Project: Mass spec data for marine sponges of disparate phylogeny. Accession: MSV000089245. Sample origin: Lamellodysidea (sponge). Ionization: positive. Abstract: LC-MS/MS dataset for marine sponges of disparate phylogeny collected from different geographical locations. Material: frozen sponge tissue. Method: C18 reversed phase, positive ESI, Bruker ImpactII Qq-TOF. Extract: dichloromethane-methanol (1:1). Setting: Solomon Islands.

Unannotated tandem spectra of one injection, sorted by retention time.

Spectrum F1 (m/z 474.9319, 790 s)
ProductMz	86.007	122.976	124.974	130.042	132.975	134.972	137.030	139.045	149.029	150.037	166.018	183.998	185.002	185.995	201.995	203.992	205.988	219.975	221.971	255.951	256.954	257.948	258.951	259.945	286.994	288.990	472.935	474.931
norm. int.	206	112	71	57	1000	244	62	42	56	42	73	955	69	234	223	180	37	112	49	906	72	779	60	175	78	60	146	400

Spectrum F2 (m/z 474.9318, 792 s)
ProductMz	86.006	122.976	124.974	130.042	132.975	134.972	137.030	139.046	149.029	150.037	166.018	183.998	185.002	185.995	201.995	203.992	205.989	219.975	221.972	255.951	256.954	257.948	258.951	259.945	286.993	288.990	472.933	474.931
norm. int.	243	101	52	49	1000	242	48	54	50	48	90	874	80	291	224	177	36	98	52	916	84	848	53	150	62	47	145	404

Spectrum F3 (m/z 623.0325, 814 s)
ProductMz	125.992	269.937	274.932	289.943	290.928	291.941	309.952	311.946	329.957	331.954	333.950	349.965	351.960	353.955	373.964	391.975	393.970	395.965	413.977	415.973	455.987	457.984	475.995	477.990	540.006	541.010	558.017	623.032
norm. int.	62	98	57	100	60	46	42	57	43	146	44	42	123	68	60	45	287	45	177	119	204	75	232	346	712	89	300	1000

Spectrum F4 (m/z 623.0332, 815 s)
ProductMz	125.991	269.937	287.947	289.943	290.929	291.939	309.953	311.948	331.953	333.950	351.960	353.956	371.967	373.965	393.971	395.966	413.977	415.973	455.987	457.984	475.995	477.989	540.007	541.011	558.017	623.032
norm. int.	80	80	49	124	61	70	53	68	167	59	120	61	50	76	258	61	177	183	201	79	307	364	843	90	298	1000

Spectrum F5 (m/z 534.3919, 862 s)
ProductMz	156.042	212.068	362.379	515.244	534.391
norm. int.	32	36	43	37	1000

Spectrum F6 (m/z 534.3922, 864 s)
ProductMz	156.041	212.068	362.378	515.244	534.391
norm. int.	36	38	76	37	1000

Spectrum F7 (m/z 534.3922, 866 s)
ProductMz	156.040	212.068	362.377	515.245	534.391
norm. int.	38	39	49	72	1000

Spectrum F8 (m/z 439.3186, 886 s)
ProductMz	423.326	437.304	439.318
norm. int.	111	43	1000

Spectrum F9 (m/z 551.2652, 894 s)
ProductMz	119.085	515.245	516.248	533.257	534.257	549.250	551.265
norm. int.	71	141	46	76	40	90	1000

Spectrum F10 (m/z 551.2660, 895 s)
ProductMz	119.086	477.265	505.259	515.244	516.246	533.256	548.409	549.250	549.411	551.265
norm. int.	43	58	39	120	43	101	55	78	39	1000

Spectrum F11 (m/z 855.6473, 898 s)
ProductMz	184.073	437.302	439.318	440.321	441.327	457.330	458.332	855.649
norm. int.	762	42	1000	296	58	138	55	104

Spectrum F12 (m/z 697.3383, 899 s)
ProductMz	140.038	147.117	337.024	393.086	394.090	469.119	525.180	526.183	581.244	582.247	637.306	638.310	639.312	659.288	660.293	697.339
norm. int.	63	50	180	294	44	53	264	72	543	163	1000	368	78	484	60	33

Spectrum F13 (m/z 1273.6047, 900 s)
ProductMz	581.242	582.246	583.250	637.305	638.309	639.283	640.287	1273.605
norm. int.	383	112	23	1000	357	166	57	114

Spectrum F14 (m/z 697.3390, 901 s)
ProductMz	140.038	147.117	184.073	337.024	393.086	394.088	469.118	525.180	526.185	581.243	582.245	583.248	637.306	638.310	639.311	659.287	660.292	697.335
norm. int.	62	64	38	172	257	41	53	205	68	504	177	38	1000	313	73	523	51	35

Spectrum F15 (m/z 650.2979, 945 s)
ProductMz	503.244	504.247	505.247	578.314	650.297
norm. int.	975	320	57	54	1000

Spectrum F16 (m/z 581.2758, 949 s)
ProductMz	437.398	503.244	504.248	505.254	531.239	532.245	553.278	581.276
norm. int.	63	613	213	51	184	68	51	1000

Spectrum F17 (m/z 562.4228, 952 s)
ProductMz	76.076	390.409	407.223	448.190	449.196	460.226	461.233	462.205	463.212	476.221	477.229	477.264	478.235	487.249	489.263	490.236	504.251	505.259	509.291	515.244	519.276	533.255	536.242	537.286	547.270	548.274	550.257	562.422
norm. int.	34	34	34	47	63	78	89	36	86	48	146	176	99	62	44	39	40	125	46	260	36	115	220	202	476	45	115	1000

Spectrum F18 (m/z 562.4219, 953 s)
ProductMz	76.076	156.041	390.409	448.189	449.196	460.225	461.232	463.212	476.220	476.256	477.228	477.263	478.236	487.249	489.264	490.236	503.244	504.251	505.258	509.290	515.244	533.255	536.241	537.285	547.270	548.273	550.257	562.422
norm. int.	29	22	46	26	33	41	52	49	25	34	82	99	55	32	23	22	28	42	69	26	138	58	113	106	247	26	65	1000

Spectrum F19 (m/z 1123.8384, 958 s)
ProductMz	76.076	156.041	212.068	562.422	563.426	564.436	565.441	1123.838
norm. int.	23	42	47	1000	302	243	60	157

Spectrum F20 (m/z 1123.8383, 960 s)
ProductMz	76.076	156.041	212.068	562.422	563.426	564.436	565.441	1123.838
norm. int.	23	48	55	1000	304	220	55	149

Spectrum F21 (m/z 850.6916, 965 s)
ProductMz	95.085	109.101	157.100	159.116	161.095	175.111	184.073	185.075	191.106	365.319	366.323	367.327	381.314	382.319	383.330	384.334	399.325	400.329	417.336	418.339	433.271	434.361	435.366	439.317
norm. int.	37	41	27	35	24	29	442	41	55	1000	273	33	73	29	226	65	74	28	208	57	35	117	35	45

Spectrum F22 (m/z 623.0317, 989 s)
ProductMz	125.991	269.936	287.947	289.942	290.927	291.938	311.946	329.956	331.953	333.950	351.959	352.943	353.956	373.963	391.974	393.970	395.965	413.976	415.972	455.987	457.982	475.994	477.989	478.987	540.005	541.008	558.016	623.032
norm. int.	48	88	46	113	59	55	49	52	179	64	117	54	56	49	46	309	49	188	175	246	97	306	383	44	824	100	328	1000

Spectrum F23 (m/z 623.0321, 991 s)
ProductMz	125.991	248.979	267.939	269.936	287.947	289.942	290.925	291.938	311.946	329.958	331.952	333.949	351.959	353.955	373.964	393.969	395.966	413.976	415.971	455.987	457.984	475.994	477.989	478.989	540.006	541.009	558.016	623.033
norm. int.	50	43	57	74	60	101	51	56	44	48	138	53	133	51	52	280	56	164	166	234	59	265	369	42	763	79	287	1000

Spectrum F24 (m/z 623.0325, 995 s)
ProductMz	125.991	269.937	276.125	289.942	290.927	291.937	329.959	331.953	333.949	349.964	351.959	352.945	353.955	373.964	391.974	393.970	395.967	402.299	413.977	415.971	455.988	457.983	475.995	477.989	540.006	541.010	558.016	623.033
norm. int.	64	85	42	118	53	63	43	170	61	55	144	49	62	57	42	288	45	42	171	176	200	76	263	334	774	70	304	1000

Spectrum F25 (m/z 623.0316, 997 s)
ProductMz	125.991	269.936	287.946	289.942	290.926	291.938	292.922	311.947	331.953	333.949	351.959	353.955	373.964	391.974	393.970	395.966	402.300	413.976	415.972	455.987	457.982	475.993	477.989	540.006	541.008	558.017	559.021	623.032
norm. int.	66	63	44	111	66	55	49	40	165	45	115	51	52	45	266	50	160	170	144	202	71	257	345	738	84	266	42	1000

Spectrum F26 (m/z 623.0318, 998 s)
ProductMz	125.991	269.936	274.932	287.948	289.943	290.927	291.939	311.947	329.957	331.954	333.949	351.960	352.943	353.954	373.964	393.970	395.967	402.300	413.976	415.972	455.987	457.983	475.994	477.989	540.006	541.009	558.016	623.032
norm. int.	94	73	49	48	115	53	71	57	51	175	70	122	46	58	53	332	56	216	197	168	245	91	285	390	837	95	325	1000

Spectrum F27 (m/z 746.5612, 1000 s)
ProductMz	103.050	124.999	149.055	184.073	185.076	249.222	259.205	266.246	276.231	286.273	294.240	312.254	318.243	362.233	424.279	575.502	728.542	729.544	746.557
norm. int.	50	31	91	1000	51	33	42	48	173	67	36	39	31	44	60	35	79	30	422

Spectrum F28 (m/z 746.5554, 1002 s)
ProductMz	103.051	149.055	184.073	185.075	231.210	248.236	249.220	259.205	266.247	276.232	277.233	286.273	294.242	312.253	318.241	344.221	352.283	362.232	390.228	407.255	424.280	710.534	728.541	729.545	746.557
norm. int.	33	149	1000	45	38	55	43	79	57	258	51	128	63	55	54	39	35	77	35	44	79	44	131	46	686

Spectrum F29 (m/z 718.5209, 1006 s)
ProductMz	74.024	103.050	149.055	150.057	184.072	197.190	220.205	222.221	238.216	239.218	240.231	248.200	256.227	266.211	274.238	284.221	285.226	302.232	328.285	498.317	552.460	570.473	571.477	572.478	682.499	683.506	700.512	718.522
norm. int.	37	108	1000	48	164	41	41	51	180	37	39	39	69	235	105	322	46	153	51	38	68	824	256	56	82	40	66	168

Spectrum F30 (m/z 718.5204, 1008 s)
ProductMz	103.050	104.035	109.101	149.055	150.059	184.073	197.190	220.205	222.220	238.216	240.232	248.200	256.227	266.211	267.197	267.213	274.237	284.221	285.225	302.232	328.283	552.464	570.473	571.477	572.480	682.499	700.511	718.522
norm. int.	125	48	44	1000	48	111	44	44	55	188	49	59	73	248	48	47	127	397	71	176	63	81	776	303	62	100	67	185
